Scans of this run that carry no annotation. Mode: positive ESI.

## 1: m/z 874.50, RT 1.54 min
m/z (Th) | abundance
191.040 | 325
203.052 | 999
216.921 | 138
219.026 | 198
219.082 | 133
220.066 | 186
365.107 | 134
383.116 | 418
674.558 | 139
676.555 | 168
678.527 | 146
682.504 | 165
684.598 | 139
692.625 | 184
714.669 | 146
716.671 | 132
774.635 | 176
776.633 | 133
778.455 | 229
780.439 | 464
782.448 | 427
784.438 | 249
786.437 | 172
796.430 | 148
798.437 | 175
800.444 | 199
810.543 | 166
832.585 | 182
854.616 | 165
855.544 | 150
858.644 | 132
859.536 | 144
861.542 | 186
864.567 | 135
867.541 | 150
869.563 | 170

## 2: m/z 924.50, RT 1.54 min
m/z (Th) | abundance
191.040 | 573
203.052 | 999
220.068 | 380
365.103 | 325
383.116 | 711
546.614 | 271
608.564 | 264
722.493 | 337
724.484 | 378
726.487 | 260
780.440 | 442
782.440 | 802
784.429 | 541
786.448 | 448
788.458 | 271
790.466 | 278
792.470 | 366
796.414 | 699
798.419 | 663
800.407 | 427
802.411 | 275
802.495 | 259
808.484 | 371
812.530 | 271
880.602 | 337
900.562 | 278
901.631 | 266
902.551 | 294
904.543 | 393
906.550 | 463
914.585 | 454
916.635 | 292
917.561 | 320
919.584 | 320
920.615 | 538
922.594 | 455

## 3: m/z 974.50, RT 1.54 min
m/z (Th) | abundance
191.039 | 432
203.052 | 827
219.025 | 172
220.067 | 221
365.100 | 174
383.114 | 517
664.521 | 242
666.532 | 196
778.447 | 398
780.442 | 660
782.445 | 999
784.440 | 665
786.431 | 426
788.446 | 314
792.464 | 245
794.425 | 298
796.413 | 551
798.410 | 303
800.414 | 426
859.543 | 203
861.551 | 225
952.526 | 293
954.316 | 225
954.510 | 199
955.628 | 246
956.324 | 365
956.573 | 223
959.655 | 197
960.312 | 318
962.323 | 231
962.556 | 191
966.548 | 257
967.612 | 183
968.598 | 204
971.627 | 171
972.309 | 246

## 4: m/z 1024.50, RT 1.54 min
m/z (Th) | abundance
191.040 | 289
203.051 | 950
219.027 | 214
220.066 | 175
383.115 | 900
778.451 | 396
780.440 | 851
782.446 | 999
784.450 | 835
786.432 | 513
788.454 | 193
792.440 | 217
794.422 | 254
796.425 | 482
798.413 | 630
800.414 | 431
802.417 | 191
812.409 | 176
846.693 | 174
859.521 | 189
863.520 | 235
865.517 | 189
890.540 | 365
892.543 | 310
897.572 | 162
909.595 | 160
955.609 | 185
1000.700 | 171
1003.598 | 200
1004.445 | 175
1004.645 | 257
1006.461 | 176
1010.471 | 169
1014.273 | 201
1016.263 | 262
1018.270 | 212

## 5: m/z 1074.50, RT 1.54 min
m/z (Th) | abundance
191.039 | 572
203.052 | 992
220.065 | 326
365.105 | 314
383.116 | 689
778.439 | 447
780.448 | 714
782.442 | 999
784.439 | 715
786.436 | 377
790.458 | 340
796.417 | 322
798.418 | 402
804.463 | 343
890.545 | 483
892.535 | 497
896.531 | 327
898.546 | 322
956.338 | 311
974.630 | 309
1051.533 | 332
1052.607 | 387
1054.376 | 336
1054.604 | 338
1056.621 | 415
1059.655 | 311
1060.368 | 464
1060.659 | 356
1061.471 | 362
1061.623 | 351
1062.397 | 404
1064.411 | 460
1065.560 | 383
1068.414 | 575
1070.408 | 363
1071.427 | 379

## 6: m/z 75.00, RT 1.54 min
m/z (Th) | abundance
53.001 | 53
53.039 | 17
55.050 | 10
56.048 | 49
57.888 | 14
58.064 | 930
58.878 | 39
59.016 | 16
59.059 | 999
59.748 | 11
59.859 | 41
60.043 | 898
60.850 | 14
61.038 | 631
62.039 | 42
68.050 | 26
69.040 | 30
70.063 | 347
71.068 | 15

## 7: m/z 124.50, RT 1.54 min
m/z (Th) | abundance
55.054 | 14
56.049 | 88
58.064 | 598
59.071 | 370
60.043 | 67
60.078 | 52
61.039 | 85
66.033 | 16
68.049 | 37
70.064 | 999
71.066 | 72
72.080 | 28
74.060 | 14
80.947 | 45
82.024 | 32
83.059 | 88
84.042 | 34
84.080 | 179
85.082 | 23
86.070 | 30
90.053 | 22
90.975 | 19
96.075 | 26
98.097 | 15
102.054 | 36
104.105 | 60
114.065 | 159
115.070 | 19
116.069 | 121
117.066 | 27
118.085 | 541
119.089 | 97
120.091 | 16

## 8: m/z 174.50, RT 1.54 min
m/z (Th) | abundance
57.034 | 28
58.065 | 93
59.067 | 143
60.081 | 105
70.065 | 245
76.076 | 25
80.948 | 106
82.945 | 36
84.081 | 109
85.028 | 159
90.976 | 53
100.076 | 36
102.092 | 68
103.040 | 144
110.072 | 54
116.071 | 71
118.087 | 999
119.090 | 65
127.039 | 24
130.053 | 24
130.088 | 108
138.053 | 31
143.119 | 99
144.109 | 24
145.051 | 27
157.099 | 63
158.097 | 29
159.076 | 52
160.036 | 43
160.097 | 42
162.113 | 430
163.063 | 31
163.117 | 81
166.085 | 95
170.094 | 30
171.078 | 55

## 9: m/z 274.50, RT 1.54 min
m/z (Th) | abundance
80.946 | 646
82.944 | 212
90.976 | 133
96.920 | 63
104.991 | 170
116.991 | 41
134.019 | 49
135.002 | 93
138.052 | 40
138.905 | 65
140.067 | 60
144.100 | 54
149.022 | 247
150.019 | 39
158.963 | 68
160.034 | 337
161.034 | 52
164.029 | 57
165.012 | 134
177.060 | 52
191.040 | 110
196.862 | 42
198.860 | 39
203.051 | 999
204.055 | 153
205.062 | 46
206.892 | 54
208.891 | 39
214.004 | 38
216.922 | 96
219.080 | 70
220.065 | 75
221.017 | 48
225.033 | 162
226.951 | 40
232.102 | 61

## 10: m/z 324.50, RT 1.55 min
m/z (Th) | abundance
80.946 | 497
82.943 | 169
90.976 | 95
96.920 | 71
104.990 | 48
134.016 | 55
136.047 | 220
138.051 | 56
138.905 | 112
140.067 | 113
140.902 | 75
150.012 | 59
154.967 | 61
158.962 | 88
160.033 | 397
161.029 | 73
164.027 | 99
164.920 | 72
172.977 | 48
187.056 | 55
191.039 | 471
196.863 | 68
198.860 | 78
200.038 | 50
203.051 | 999
204.056 | 138
206.892 | 84
208.891 | 52
216.920 | 211
218.919 | 73
219.080 | 87
220.065 | 118
232.104 | 48
256.819 | 50
280.088 | 49
301.140 | 57

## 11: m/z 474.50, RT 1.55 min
m/z (Th) | abundance
80.947 | 441
82.944 | 164
138.906 | 162
158.963 | 144
160.033 | 676
164.028 | 206
176.009 | 156
191.039 | 999
196.864 | 446
198.861 | 507
200.857 | 146
203.051 | 426
206.892 | 301
208.889 | 227
216.923 | 915
218.918 | 337
219.081 | 293
220.065 | 389
226.949 | 415
232.896 | 162
254.822 | 538
256.820 | 673
258.818 | 332
275.948 | 140
280.090 | 182
306.963 | 238
312.781 | 322
314.778 | 500
316.777 | 277
338.922 | 172
341.011 | 164
342.060 | 350
366.915 | 156
372.735 | 180
445.122 | 142
467.097 | 188

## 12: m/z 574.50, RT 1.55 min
m/z (Th) | abundance
80.946 | 205
160.034 | 485
164.028 | 259
191.041 | 994
196.865 | 501
198.863 | 512
200.859 | 184
203.052 | 621
206.894 | 378
207.015 | 195
208.892 | 258
216.924 | 636
218.920 | 188
219.081 | 364
220.067 | 522
226.951 | 276
232.103 | 275
254.825 | 732
256.820 | 999
258.819 | 546
264.855 | 203
266.850 | 185
272.794 | 180
280.093 | 222
306.961 | 181
335.907 | 250
338.920 | 364
342.066 | 367
370.738 | 279
372.739 | 471
374.737 | 356
376.732 | 216
378.931 | 201
382.772 | 190
392.798 | 232
400.830 | 185

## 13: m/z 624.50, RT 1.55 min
m/z (Th) | abundance
160.034 | 333
191.040 | 835
196.865 | 307
198.862 | 342
203.053 | 871
206.893 | 193
216.923 | 483
219.083 | 210
220.068 | 426
226.950 | 294
232.103 | 170
254.823 | 594
256.820 | 999
258.818 | 419
264.853 | 164
280.091 | 224
306.961 | 175
312.781 | 162
314.778 | 268
316.773 | 170
335.907 | 162
338.916 | 258
365.107 | 161
372.737 | 341
374.737 | 224
382.766 | 185
383.116 | 188
428.702 | 244
430.697 | 475
432.695 | 427
434.693 | 229
488.657 | 186
490.654 | 198
492.652 | 161
610.187 | 263
615.138 | 159

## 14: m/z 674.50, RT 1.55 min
m/z (Th) | abundance
160.034 | 285
164.029 | 155
191.039 | 741
196.863 | 256
198.859 | 174
203.051 | 999
206.892 | 184
208.888 | 137
216.922 | 425
218.919 | 184
219.080 | 280
220.066 | 343
226.953 | 201
232.102 | 137
254.822 | 510
256.819 | 620
258.817 | 235
280.090 | 125
306.958 | 164
314.776 | 255
338.924 | 156
342.065 | 157
365.104 | 171
366.914 | 124
370.742 | 150
372.738 | 286
374.728 | 289
383.110 | 156
400.828 | 147
430.695 | 216
432.693 | 236
434.692 | 160
482.832 | 136
486.660 | 153
538.797 | 130
550.605 | 126

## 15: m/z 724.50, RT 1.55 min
m/z (Th) | abundance
160.034 | 166
191.041 | 528
203.052 | 999
206.892 | 116
216.923 | 367
218.920 | 150
219.025 | 204
219.085 | 187
220.067 | 253
226.949 | 122
232.102 | 126
254.823 | 315
256.821 | 293
258.816 | 189
280.088 | 224
306.959 | 157
364.913 | 115
365.103 | 134
366.914 | 143
372.737 | 163
374.737 | 201
383.114 | 204
428.694 | 130
430.696 | 240
432.693 | 180
434.689 | 139
480.838 | 114
488.654 | 123
490.651 | 152
546.613 | 171
548.615 | 215
550.604 | 149
586.728 | 133
600.741 | 131
718.632 | 135
722.708 | 116

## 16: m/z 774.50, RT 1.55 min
m/z (Th) | abundance
191.042 | 278
203.054 | 999
216.923 | 165
219.028 | 195
220.067 | 168
256.820 | 213
370.744 | 136
372.738 | 160
383.119 | 417
428.699 | 179
430.697 | 268
432.694 | 322
434.694 | 184
488.659 | 305
490.656 | 324
546.615 | 297
548.611 | 349
550.612 | 282
604.572 | 325
606.574 | 546
608.567 | 400
610.562 | 181
662.534 | 271
664.531 | 421
666.528 | 357
668.527 | 206
670.526 | 131
680.503 | 184
682.503 | 145
720.499 | 200
722.490 | 311
724.481 | 277
726.485 | 216
752.574 | 131
760.592 | 132
762.607 | 131

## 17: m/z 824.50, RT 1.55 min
m/z (Th) | abundance
191.040 | 232
203.052 | 999
216.922 | 103
219.027 | 167
220.067 | 154
256.821 | 105
383.116 | 451
384.120 | 118
430.694 | 152
432.694 | 159
488.657 | 216
490.659 | 222
546.615 | 98
548.608 | 174
550.609 | 143
606.574 | 146
624.632 | 105
636.649 | 113
644.679 | 118
654.713 | 118
662.530 | 156
664.536 | 312
666.521 | 323
668.515 | 183
722.483 | 143
724.483 | 113
726.480 | 124
778.450 | 132
780.444 | 261
782.444 | 273
784.439 | 215
786.445 | 110
800.424 | 106
802.413 | 125
808.552 | 124
818.569 | 130

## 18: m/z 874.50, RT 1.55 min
m/z (Th) | abundance
191.041 | 667
203.054 | 999
219.081 | 242
220.069 | 316
365.110 | 228
383.119 | 477
548.617 | 269
664.531 | 273
678.540 | 245
680.502 | 246
682.497 | 315
770.628 | 228
778.450 | 577
780.450 | 807
782.442 | 963
784.444 | 519
786.436 | 224
790.465 | 228
794.454 | 290
796.427 | 318
798.429 | 613
800.443 | 345
802.427 | 281
810.535 | 255
830.596 | 362
832.570 | 377
854.614 | 294
857.530 | 368
858.677 | 287
859.554 | 412
861.532 | 447
862.544 | 234
863.546 | 420
864.643 | 238
865.536 | 328
869.568 | 314

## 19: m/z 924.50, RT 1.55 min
m/z (Th) | abundance
160.034 | 210
191.041 | 487
203.053 | 999
219.025 | 218
220.066 | 222
383.116 | 802
548.616 | 199
606.566 | 223
724.494 | 210
780.438 | 384
782.448 | 473
784.442 | 642
786.436 | 523
788.455 | 278
792.487 | 230
794.442 | 312
796.437 | 523
798.424 | 512
800.417 | 337
806.498 | 239
806.609 | 238
863.534 | 206
900.584 | 242
902.568 | 200
904.548 | 218
906.538 | 257
908.627 | 257
910.509 | 208
910.594 | 208
912.529 | 250
914.598 | 278
916.633 | 289
919.564 | 293
920.635 | 202
921.588 | 227
922.607 | 209

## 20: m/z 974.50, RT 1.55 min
m/z (Th) | abundance
191.038 | 437
203.051 | 999
219.026 | 187
220.065 | 276
383.116 | 576
662.544 | 181
664.525 | 193
666.520 | 203
776.620 | 202
778.451 | 417
780.438 | 808
780.660 | 189
782.440 | 841
784.433 | 740
786.431 | 620
788.439 | 210
794.436 | 304
796.419 | 428
798.411 | 266
798.467 | 230
800.408 | 362
802.418 | 315
859.537 | 239
861.532 | 207
877.528 | 215
951.622 | 234
954.319 | 211
956.324 | 449
958.298 | 362
959.617 | 201
960.320 | 321
966.651 | 205
968.323 | 181
968.599 | 215
971.651 | 227
972.586 | 270

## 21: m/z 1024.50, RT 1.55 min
m/z (Th) | abundance
191.040 | 246
203.054 | 579
219.024 | 161
365.105 | 236
383.116 | 422
664.529 | 171
778.458 | 399
780.449 | 926
782.454 | 999
784.443 | 688
786.436 | 558
788.448 | 275
794.423 | 183
796.427 | 408
798.419 | 574
800.419 | 402
802.417 | 218
859.536 | 201
888.565 | 160
890.548 | 234
892.546 | 284
894.538 | 170
896.560 | 190
947.644 | 184
954.312 | 172
980.455 | 175
1001.581 | 167
1005.676 | 158
1006.467 | 239
1007.614 | 165
1010.453 | 237
1012.308 | 200
1014.289 | 281
1014.576 | 177
1016.261 | 324
1018.274 | 212

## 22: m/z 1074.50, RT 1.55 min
m/z (Th) | abundance
191.039 | 385
203.052 | 999
219.025 | 326
383.116 | 686
778.447 | 385
780.450 | 581
782.444 | 840
784.440 | 484
786.451 | 375
798.425 | 493
800.429 | 319
802.506 | 249
859.533 | 269
861.527 | 269
888.534 | 278
890.536 | 437
892.533 | 444
894.524 | 353
896.562 | 280
956.315 | 376
958.317 | 267
960.319 | 349
1001.039 | 288
1051.363 | 251
1052.363 | 303
1054.401 | 521
1055.592 | 280
1056.396 | 298
1057.543 | 413
1058.443 | 265
1062.440 | 684
1064.415 | 328
1064.601 | 276
1065.525 | 322
1066.431 | 559
1072.439 | 265

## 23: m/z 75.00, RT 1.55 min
m/z (Th) | abundance
51.023 | 14
53.003 | 46
53.038 | 15
55.019 | 10
55.053 | 23
56.048 | 45
57.034 | 24
58.065 | 746
58.877 | 18
59.059 | 967
59.859 | 28
59.882 | 33
60.043 | 999
61.039 | 578
62.043 | 33
63.022 | 14
65.037 | 18
68.049 | 59
69.048 | 23
70.064 | 418
71.067 | 25

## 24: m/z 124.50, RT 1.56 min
m/z (Th) | abundance
55.053 | 33
56.049 | 87
57.055 | 14
58.064 | 548
59.071 | 344
60.043 | 85
60.078 | 43
61.039 | 76
64.015 | 12
68.050 | 34
70.064 | 999
71.066 | 88
72.079 | 50
74.060 | 13
76.074 | 14
80.946 | 51
81.032 | 16
82.025 | 32
82.066 | 15
83.059 | 119
84.042 | 52
84.080 | 177
85.082 | 19
86.069 | 33
90.054 | 22
90.974 | 18
96.076 | 27
102.054 | 32
104.105 | 63
114.065 | 180
115.069 | 22
116.070 | 142
117.067 | 43
118.085 | 566
119.088 | 111
120.089 | 12

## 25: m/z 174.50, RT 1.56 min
m/z (Th) | abundance
57.034 | 33
58.066 | 94
59.070 | 121
60.081 | 120
70.065 | 252
80.948 | 112
82.945 | 34
84.044 | 39
84.081 | 131
85.029 | 143
90.977 | 45
100.076 | 41
102.092 | 41
103.039 | 171
110.072 | 57
114.065 | 27
116.070 | 73
118.086 | 999
119.089 | 100
130.087 | 118
138.052 | 29
143.117 | 95
144.107 | 29
145.048 | 34
151.047 | 29
157.097 | 73
158.092 | 35
159.074 | 43
160.032 | 42
160.096 | 56
162.111 | 502
163.058 | 27
163.116 | 87
166.083 | 88
170.092 | 39
171.075 | 69

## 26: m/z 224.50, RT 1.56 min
m/z (Th) | abundance
58.064 | 21
59.060 | 12
61.038 | 23
70.064 | 21
80.947 | 103
82.945 | 45
84.080 | 30
90.976 | 53
96.921 | 11
104.992 | 24
114.066 | 17
118.085 | 48
127.122 | 11
132.986 | 14
140.068 | 11
144.101 | 999
145.104 | 95
149.025 | 12
158.963 | 15
159.063 | 13
160.034 | 30
164.031 | 15
166.086 | 13
177.060 | 14
187.058 | 70
191.041 | 44
200.100 | 13
202.155 | 12
203.052 | 335
204.057 | 66
205.060 | 21
205.158 | 24
215.018 | 22
219.084 | 13
219.173 | 14
220.066 | 18

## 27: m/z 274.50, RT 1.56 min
m/z (Th) | abundance
80.947 | 560
82.944 | 189
90.976 | 102
96.920 | 42
104.991 | 154
116.992 | 36
134.019 | 33
135.002 | 85
138.051 | 50
138.905 | 61
140.068 | 53
140.902 | 31
144.102 | 88
149.023 | 273
150.017 | 50
154.968 | 62
158.962 | 59
160.034 | 277
161.032 | 37
162.047 | 38
164.028 | 62
164.928 | 33
165.012 | 120
191.039 | 94
196.861 | 30
198.863 | 36
203.051 | 999
204.055 | 174
205.057 | 47
206.895 | 37
216.918 | 80
219.082 | 62
220.067 | 64
221.017 | 39
225.034 | 144
232.102 | 55

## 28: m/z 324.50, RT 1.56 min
m/z (Th) | abundance
80.947 | 490
82.944 | 172
90.976 | 98
134.017 | 54
136.048 | 157
138.053 | 62
138.907 | 118
140.069 | 92
140.903 | 78
150.014 | 54
154.970 | 115
158.964 | 97
160.035 | 358
164.030 | 109
164.925 | 62
172.982 | 61
176.019 | 56
177.062 | 59
187.057 | 71
191.041 | 426
192.034 | 66
194.963 | 72
196.866 | 93
198.862 | 78
203.052 | 999
204.058 | 132
206.894 | 85
208.891 | 56
216.923 | 205
218.921 | 82
219.079 | 75
220.067 | 134
256.821 | 57
280.964 | 92
301.142 | 88
320.082 | 55

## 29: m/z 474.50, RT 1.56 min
m/z (Th) | abundance
80.948 | 536
82.945 | 216
138.906 | 193
160.035 | 709
164.030 | 248
191.040 | 999
196.867 | 620
198.863 | 566
200.859 | 218
203.054 | 520
206.895 | 318
216.924 | 971
218.921 | 424
219.081 | 276
220.069 | 582
226.954 | 446
232.899 | 190
254.824 | 591
256.823 | 878
258.821 | 412
280.962 | 378
306.964 | 194
312.785 | 429
314.781 | 657
316.779 | 445
318.967 | 197
335.911 | 187
338.922 | 455
340.922 | 211
341.022 | 195
342.067 | 402
364.921 | 225
372.738 | 236
445.123 | 226
454.843 | 233
456.831 | 190

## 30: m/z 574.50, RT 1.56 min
m/z (Th) | abundance
80.946 | 214
160.034 | 510
164.029 | 194
191.040 | 999
196.864 | 437
198.861 | 419
203.052 | 397
206.892 | 289
207.014 | 201
216.922 | 519
218.922 | 203
219.079 | 292
220.067 | 620
226.952 | 242
254.824 | 645
256.821 | 794
258.818 | 467
264.851 | 216
266.849 | 183
280.092 | 281
280.960 | 289
306.960 | 191
335.908 | 229
338.920 | 567
340.916 | 278
342.062 | 405
365.105 | 183
370.742 | 207
372.738 | 561
374.736 | 426
382.767 | 205
390.797 | 181
392.797 | 187
432.692 | 193
454.837 | 193
456.834 | 185

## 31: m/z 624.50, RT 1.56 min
m/z (Th) | abundance
160.034 | 378
191.041 | 999
196.866 | 354
198.863 | 352
203.053 | 743
207.017 | 220
216.926 | 489
219.082 | 207
220.068 | 552
226.952 | 208
254.826 | 669
256.821 | 990
258.818 | 513
280.095 | 205
314.779 | 249
316.778 | 198
338.922 | 430
340.920 | 220
355.065 | 297
370.740 | 194
372.738 | 385
374.735 | 327
382.766 | 193
396.878 | 362
428.697 | 255
430.699 | 658
432.693 | 541
434.694 | 277
440.724 | 205
454.838 | 284
456.838 | 279
484.833 | 288
490.652 | 215
514.795 | 196
610.190 | 271
615.143 | 196

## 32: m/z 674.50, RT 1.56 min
m/z (Th) | abundance
160.034 | 289
191.040 | 917
196.864 | 259
198.862 | 213
203.052 | 999
206.893 | 204
216.923 | 515
218.918 | 206
219.081 | 277
220.067 | 484
226.952 | 232
254.823 | 303
256.821 | 818
258.817 | 389
280.094 | 253
306.961 | 255
308.958 | 188
342.070 | 240
365.106 | 225
372.737 | 387
374.734 | 439
430.697 | 350
432.696 | 341
454.838 | 287
456.833 | 253
486.659 | 196
488.651 | 501
490.651 | 647
514.791 | 243
516.775 | 263
528.774 | 226
540.788 | 217
548.605 | 224
630.714 | 210
656.706 | 209
664.741 | 190

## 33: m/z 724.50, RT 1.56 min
m/z (Th) | abundance
160.033 | 109
191.040 | 364
203.052 | 999
216.923 | 221
219.027 | 150
220.066 | 203
226.950 | 125
254.821 | 198
256.820 | 196
280.091 | 160
338.919 | 134
365.107 | 133
372.739 | 177
374.735 | 145
383.117 | 232
428.701 | 100
430.699 | 173
432.692 | 155
454.840 | 114
456.830 | 104
480.838 | 96
482.831 | 115
490.658 | 107
512.795 | 110
514.792 | 146
538.804 | 93
546.612 | 207
548.610 | 233
550.613 | 125
566.674 | 102
570.760 | 111
588.726 | 108
596.766 | 93
630.725 | 94
714.244 | 95
716.664 | 103

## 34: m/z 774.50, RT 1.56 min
m/z (Th) | abundance
191.041 | 287
203.053 | 999
216.921 | 141
219.027 | 171
220.067 | 149
256.820 | 257
372.739 | 287
374.733 | 168
383.118 | 344
428.701 | 177
430.697 | 377
432.695 | 359
434.693 | 220
488.656 | 401
490.652 | 371
546.616 | 371
548.613 | 441
550.610 | 344
572.757 | 144
604.573 | 424
606.571 | 501
608.569 | 411
610.561 | 281
620.558 | 151
622.538 | 149
662.533 | 251
664.530 | 394
666.526 | 455
668.519 | 309
680.507 | 155
682.501 | 179
720.492 | 173
722.489 | 219
724.479 | 294
726.478 | 231
770.634 | 152

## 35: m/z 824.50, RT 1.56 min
m/z (Th) | abundance
191.040 | 271
203.053 | 999
219.028 | 175
220.066 | 205
365.105 | 125
372.741 | 170
383.118 | 410
430.695 | 168
432.695 | 181
488.657 | 227
490.653 | 227
546.613 | 185
548.610 | 242
550.615 | 145
604.573 | 151
606.569 | 176
608.563 | 185
630.715 | 135
632.705 | 133
634.681 | 130
662.533 | 192
664.527 | 373
666.530 | 394
668.526 | 188
722.482 | 144
724.487 | 138
778.448 | 178
780.444 | 359
782.438 | 345
784.441 | 321
786.431 | 179
801.604 | 136
802.415 | 134
804.455 | 128
804.590 | 125
806.454 | 121

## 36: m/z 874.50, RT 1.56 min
m/z (Th) | abundance
191.039 | 441
203.053 | 999
219.025 | 245
220.065 | 190
365.107 | 214
383.116 | 557
664.537 | 163
678.518 | 206
680.505 | 163
682.495 | 274
702.632 | 207
716.647 | 167
746.638 | 168
778.453 | 224
780.447 | 508
782.446 | 428
784.437 | 447
786.444 | 157
796.432 | 231
798.419 | 178
800.424 | 156
806.584 | 155
832.586 | 236
834.578 | 250
852.606 | 171
853.538 | 159
854.613 | 187
856.585 | 187
857.534 | 318
859.540 | 233
860.551 | 160
861.546 | 190
863.527 | 248
864.669 | 160
865.533 | 154
870.578 | 200

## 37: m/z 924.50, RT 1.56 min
m/z (Th) | abundance
191.040 | 527
203.052 | 999
219.025 | 221
220.067 | 370
365.102 | 269
383.116 | 677
548.615 | 280
550.611 | 277
608.559 | 237
630.708 | 259
746.626 | 237
748.625 | 313
780.451 | 366
782.440 | 481
784.446 | 626
786.442 | 352
794.445 | 294
796.434 | 364
798.422 | 550
800.415 | 347
802.421 | 218
864.546 | 310
866.540 | 311
886.672 | 219
892.577 | 294
904.584 | 520
906.544 | 384
908.523 | 331
908.631 | 236
913.612 | 251
917.608 | 219
918.634 | 248
920.527 | 384
921.560 | 331
922.535 | 295
922.678 | 318

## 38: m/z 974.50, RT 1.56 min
m/z (Th) | abundance
191.040 | 374
203.052 | 987
219.027 | 231
220.067 | 280
383.117 | 625
608.569 | 233
664.526 | 264
666.526 | 219
774.628 | 210
778.451 | 332
780.444 | 944
782.439 | 999
784.443 | 830
786.441 | 507
788.437 | 225
792.470 | 249
796.420 | 366
798.425 | 488
800.417 | 436
834.549 | 214
857.532 | 200
861.541 | 342
950.639 | 225
954.314 | 342
954.591 | 277
956.319 | 501
958.330 | 432
959.636 | 285
960.326 | 256
962.309 | 209
962.522 | 201
965.661 | 212
966.306 | 201
970.315 | 198
970.633 | 227
972.294 | 213

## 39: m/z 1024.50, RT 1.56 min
m/z (Th) | abundance
191.041 | 285
203.052 | 466
383.116 | 373
664.536 | 184
666.525 | 284
778.443 | 560
780.441 | 851
782.440 | 999
784.432 | 971
786.445 | 456
788.445 | 200
794.433 | 256
796.417 | 384
798.419 | 358
800.411 | 420
802.425 | 199
861.562 | 195
863.531 | 179
888.529 | 199
890.553 | 182
894.539 | 196
1000.450 | 225
1000.651 | 197
1001.590 | 237
1003.580 | 256
1006.464 | 241
1006.610 | 190
1008.509 | 194
1010.297 | 201
1010.448 | 282
1012.471 | 267
1014.268 | 183
1016.274 | 396
1018.265 | 320
1020.280 | 224
1020.428 | 188

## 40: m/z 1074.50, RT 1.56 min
m/z (Th) | abundance
191.041 | 537
203.053 | 515
365.109 | 344
383.114 | 391
778.453 | 431
780.446 | 873
782.444 | 999
784.440 | 959
786.443 | 304
796.433 | 564
800.417 | 375
802.424 | 424
859.552 | 393
861.532 | 304
892.555 | 372
896.561 | 301
956.333 | 425
958.324 | 376
960.323 | 484
1042.432 | 293
1052.442 | 461
1052.576 | 305
1054.394 | 352
1055.482 | 472
1056.376 | 342
1058.406 | 388
1061.525 | 296
1062.415 | 516
1063.556 | 459
1064.557 | 391
1065.432 | 307
1066.417 | 750
1068.431 | 491
1069.638 | 370
1070.419 | 517
1072.442 | 309

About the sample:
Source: Homo sapiens
MS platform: TripleTOF 5600+
Method: SWATH positive mode
Clinical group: NASH with hepatocellular carcinoma
Material: serum
Data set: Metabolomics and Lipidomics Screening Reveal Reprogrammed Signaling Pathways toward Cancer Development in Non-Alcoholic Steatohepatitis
